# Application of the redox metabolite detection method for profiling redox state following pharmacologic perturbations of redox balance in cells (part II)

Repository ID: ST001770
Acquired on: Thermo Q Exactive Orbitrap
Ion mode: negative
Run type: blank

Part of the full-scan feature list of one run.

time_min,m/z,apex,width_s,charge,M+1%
4.54,505.209,2.4e4,9,-,-
4.54,227.093,2.3e4,16,-,-
4.54,239.202,2.0e4,20,-,-
4.54,462.994,2.0e4,13,-,-
4.54,159.030,1.9e4,9,-,-
4.54,252.944,1.5e4,9,-,-
4.54,461.062,1.4e4,7,-,-
4.57,156.067,2.8e4,20,-,-
4.57,131.036,2.5e4,9,-,-
4.57,321.107,1.8e4,7,-,-
4.57,353.201,1.6e4,8,-,-
4.57,325.157,1.5e4,17,-,-
4.57,222.114,1.4e4,7,-,-
4.57,294.912,1.4e4,9,-,-
4.61,125.097,2.6e4,44,-,-
4.61,149.010,2.5e4,28,-,-
4.61,215.093,2.4e4,63,-,-
4.61,313.239,2.2e4,17,-,-
4.61,188.093,2.1e4,20,-,-
4.61,74.033,2.1e4,9,-,-
4.61,255.124,2.0e4,7,-,-
4.61,223.109,1.9e4,10,-,-
4.61,522.323,1.8e4,15,-,-
4.61,356.191,1.8e4,11,-,-
4.61,423.183,1.7e4,7,-,-
4.61,225.113,1.7e4,10,-,-
4.61,200.958,1.7e4,11,-,-
4.61,260.929,1.4e4,11,-,-
4.61,341.207,1.4e4,7,-,-
4.63,243.160,2.4e4,30,-,-
4.65,103.004,2.3e4,24,-,-
4.65,130.051,2.3e4,9,-,-
4.65,401.292,2.1e4,28,-,-
4.65,127.051,2.0e4,9,-,-
4.65,112.004,2.0e4,9,-,-
4.65,273.076,1.8e4,11,-,-
4.65,311.296,1.6e4,28,-,-
4.65,266.151,1.5e4,9,-,-
4.65,185.046,1.5e4,13,-,-
4.67,360.889,2.3e4,11,-,-
